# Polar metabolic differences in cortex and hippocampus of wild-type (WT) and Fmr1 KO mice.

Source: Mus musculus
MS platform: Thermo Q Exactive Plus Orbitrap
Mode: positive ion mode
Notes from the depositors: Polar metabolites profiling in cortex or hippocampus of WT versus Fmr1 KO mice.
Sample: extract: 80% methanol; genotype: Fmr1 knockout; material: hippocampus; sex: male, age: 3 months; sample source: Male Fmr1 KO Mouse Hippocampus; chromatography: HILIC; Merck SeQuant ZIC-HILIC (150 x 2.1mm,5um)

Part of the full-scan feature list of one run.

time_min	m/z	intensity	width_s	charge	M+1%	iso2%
3.58	172.112	4.6e5	6	-	-	-
3.58	159.113	3.8e5	201	-	-	-
3.58	115.087	2.8e5	7	-	-	-
3.58	156.158	2.6e5	6	-	-	-
3.58	131.064	2.4e5	6	-	-	-
3.58	531.533	1.9e5	6	-	-	-
3.58	129.048	1.7e5	6	-	-	-
3.58	232.040	1.6e5	13	-	-	-
3.58	409.271	1.5e5	6	-	-	-
3.58	437.164	1.3e5	14	-	-	-
3.58	280.036	1.1e5	13	-	-	-
3.58	558.560	8.7e4	16	-	-	-
3.58	122.097	8.4e4	13	-	-	-
3.58	183.095	8.1e4	29	-	-	-
3.58	229.170	7.0e4	13	-	-	-
3.58	209.107	6.8e4	9	-	-	-
3.58	146.060	6.5e4	9	-	-	-
3.58	137.071	5.5e4	28	-	-	-
3.58	146.009	5.1e4	12	-	-	-
3.58	129.066	5.1e4	22	-	-	-
3.58	229.235	5.1e4	16	-	-	-
3.58	186.185	4.8e4	26	-	-	-
3.58	212.164	4.2e4	27	-	-	-
3.58	215.102	3.9e4	12	-	-	-
3.60	86.097	5.6e5	9	-	-	-
3.60	134.081	4.4e5	23	-	-	-
3.60	106.087	2.6e5	26	-	-	-
3.60	220.133	5.1e4	43	-	-	-
3.60	201.123	4.8e4	25	-	-	-
3.60	187.144	3.5e4	16	-	-	-
3.63	212.084	1.1e5	36	-	-	-
3.63	72.045	1.0e5	22	-	-	-
3.63	253.216	5.4e4	32	-	-	-
3.63	169.086	4.7e4	26	-	-	-
3.63	168.138	4.2e4	26	-	-	-
3.63	242.175	4.1e4	28	-	-	-
3.63	222.079	4.0e4	12	-	-	-
3.63	288.955	3.8e4	17	-	-	-
3.63	298.096	3.8e4	10	-	-	-
3.63	120.066	3.4e4	13	-	-	-
3.63	290.269	3.4e4	10	-	-	-
3.65	139.050	2.9e5	29	-	-	-
3.65	286.958	9.2e4	46	-	-	-
3.65	97.065	5.0e4	46	-	-	-
3.65	182.118	3.6e4	10	-	-	-
3.68	137.046	8.5e4	35	-	-	-
3.68	222.116	5.6e4	28	-	-	-
3.68	93.045	4.6e4	6	-	-	-
3.68	306.111	3.4e4	12	-	-	-
3.70	121.040	4.6e5	27	-	-	-
3.70	377.145	8.8e4	27	-	-	-
3.70	185.201	3.4e4	9	-	-	-
3.72	128.071	1.6e5	91	-	-	-
3.72	240.142	1.2e5	79	-	-	-
3.72	400.244	8.1e4	49	-	-	-
3.72	139.087	5.2e4	33	-	-	-
3.72	149.096	4.0e4	12	-	-	-
3.75	196.064	1.2e5	43	-	-	-
3.75	111.056	9.8e4	131	-	-	-
3.75	122.060	6.6e4	29	-	-	-
3.77	224.914	5.0e5	14	-	-	-
3.77	168.069	4.4e5	6	-	-	-
3.77	264.268	3.4e5	6	-	-	-
3.77	80.050	3.4e5	7	-	-	-
3.77	284.295	3.0e5	7	-	-	-
3.77	105.954	2.7e5	4	-	-	-
3.77	89.079	2.6e5	51	-	-	-
3.77	96.081	2.4e5	46	-	-	-
3.77	153.066	1.8e5	4	-	-	-
3.77	142.086	1.5e5	46	-	-	-
3.77	152.071	1.3e5	7	-	-	-
3.77	109.101	1.2e5	10	-	-	-
3.77	180.088	9.7e4	26	-	-	-
3.77	160.097	8.8e4	35	-	-	-
3.77	134.118	8.4e4	12	-	-	-
3.77	99.056	7.8e4	14	-	-	-
3.77	85.029	7.5e4	20	-	-	-
3.77	115.070	6.5e4	39	-	-	-
3.77	82.014	6.3e4	46	-	-	-
3.77	285.200	6.3e4	38	-	-	-
3.77	250.201	5.4e4	13	-	-	-
3.77	228.196	5.4e4	25	-	-	-
3.77	185.092	5.0e4	17	-	-	-
3.80	111.044	1.3e5	39	-	-	-
3.80	229.154	7.6e4	48	-	-	-
3.80	234.185	5.5e4	40	-	-	-
3.80	223.096	4.2e4	16	-	-	-
3.82	230.248	3.2e5	46	-	-	-
3.82	136.076	8.0e4	29	-	-	-
3.84	273.070	9.8e4	16	-	-	-
3.84	199.169	7.7e4	33	-	-	-
3.84	116.062	6.4e4	42	-	-	-
3.84	173.081	6.0e4	19	-	-	-
3.87	272.078	1.6e5	39	-	-	-
3.87	156.102	1.1e5	95	-	-	-
3.87	240.102	6.0e4	23	-	-	-
3.87	233.151	4.7e4	19	-	-	-
3.89	312.130	1.3e5	35	-	-	-
3.89	463.160	9.3e4	20	-	-	-
3.89	213.123	8.0e4	38	-	-	-
3.89	274.165	7.7e4	12	-	-	-
3.92	150.055	4.5e5	26	-	-	-
3.92	168.065	4.4e5	19	-	-	-
3.92	162.055	1.3e5	40	-	-	-
3.92	241.179	8.5e4	59	-	-	-
3.92	420.331	6.4e4	19	-	-	-
3.94	243.185	5.6e5	10	-	-	-
3.94	97.076	4.4e5	6	-	-	-
3.94	168.069	4.2e5	6	-	-	-
3.94	72.081	3.8e5	133	-	-	-
3.94	156.042	3.6e5	7	-	-	-
3.94	548.540	3.6e5	9	1	40	-
3.94	278.038	3.4e5	12	-	-	-
3.94	99.092	3.4e5	10	-	-	-
3.94	131.064	3.3e5	7	-	-	-
3.94	90.092	3.2e5	7	-	-	-
3.94	115.087	3.1e5	9	-	-	-
3.94	87.092	2.9e5	6	-	-	-
3.94	85.077	2.8e5	10	-	-	-
3.94	112.087	2.6e5	7	-	-	-
3.94	143.118	2.5e5	6	-	-	-
3.94	94.066	2.4e5	6	-	-	-
3.94	125.107	2.3e5	9	-	-	-
3.94	198.128	2.2e5	7	-	-	-
3.94	169.133	2.2e5	9	-	-	-
3.94	98.072	1.7e5	6	-	-	-
3.94	290.074	1.7e5	12	-	-	-
3.94	102.128	1.7e5	26	-	-	-
3.94	129.139	1.6e5	13	-	-	-
3.94	118.123	1.6e5	7	-	-	-
3.94	170.081	1.6e5	55	-	-	-
3.94	101.108	1.6e5	12	-	-	-
3.94	125.071	1.5e5	56	-	-	-
3.94	110.060	1.4e5	7	-	-	-
3.94	213.139	1.4e5	10	-	-	-
3.94	108.081	1.4e5	6	-	-	-
3.94	213.160	1.3e5	30	-	-	-
3.94	117.102	1.2e5	10	-	-	-
3.94	122.097	1.2e5	10	-	-	-
3.94	124.076	1.2e5	7	-	-	-
3.94	186.076	1.1e5	9	-	-	-
3.94	120.102	1.1e5	6	-	-	-
3.94	144.102	1.1e5	10	-	-	-
3.94	136.075	1.1e5	16	-	-	-
3.94	128.143	1.1e5	6	-	-	-
3.94	126.055	1.1e5	9	-	-	-
3.94	167.082	1.0e5	16	-	-	-
3.94	151.086	9.1e4	9	-	-	-
3.94	373.321	8.8e4	61	-	-	-
3.94	136.087	8.8e4	20	-	-	-
3.94	232.169	8.2e4	36	-	-	-
3.94	231.251	7.2e4	36	-	-	-
3.94	196.133	7.1e4	26	-	-	-
3.94	188.107	6.1e4	39	-	-	-
3.94	206.067	5.9e4	9	-	-	-
3.94	170.165	5.7e4	13	-	-	-
3.96	119.090	5.0e5	121	-	-	-
3.96	435.166	3.8e5	9	-	-	-
3.96	146.081	3.2e5	23	-	-	-
3.96	164.092	2.7e5	22	-	-	-
3.96	200.143	2.0e5	6	-	-	-
3.96	189.123	1.4e5	56	-	-	-
3.96	182.190	1.4e5	9	-	-	-
3.96	153.139	1.3e5	13	-	-	-
3.96	128.107	1.2e5	19	-	-	-
3.96	268.025	1.2e5	27	-	-	-
3.96	150.077	1.1e5	16	-	-	-
3.96	268.179	9.4e4	39	-	-	-
3.96	324.083	8.7e4	17	-	-	-
3.96	124.039	8.5e4	35	-	-	-
3.96	109.076	7.0e4	20	-	-	-
3.99	269.121	1.6e5	27	-	-	-
3.99	251.200	6.5e4	45	-	-	-
3.99	73.028	5.5e4	24	-	-	-
4.01	268.080	4.1e5	32	-	-	-
4.01	346.081	8.1e4	13	-	-	-
4.04	293.104	2.6e5	40	-	-	-
4.04	169.061	1.5e5	42	-	-	-
4.04	178.072	9.1e4	36	-	-	-
4.04	481.187	8.3e4	16	-	-	-
4.04	191.164	7.8e4	37	-	-	-
4.04	114.055	7.3e4	56	-	-	-
4.04	145.133	6.8e4	95	-	-	-
4.04	180.066	5.6e4	48	-	-	-
4.06	268.249	1.9e5	27	-	-	-
4.06	180.102	1.0e5	49	-	-	-
4.08	268.058	5.5e5	14	-	-	-
4.08	480.195	4.2e5	36	-	-	-
4.08	268.136	3.8e5	23	-	-	-
4.08	268.145	3.0e5	29	-	-	-
4.08	268.153	2.9e5	7	-	-	-
4.08	116.107	1.5e5	63	-	-	-
4.08	73.028	7.3e4	23	-	-	-
4.08	112.076	6.0e4	10	-	-	-
4.11	119.086	5.6e5	45	-	-	-
4.11	919.491	1.9e5	26	-	-	-
4.11	495.200	1.7e5	26	-	-	-
4.11	290.086	1.7e5	27	-	-	-
4.11	313.176	1.1e5	105	-	-	-
4.11	85.029	8.0e4	13	-	-	-
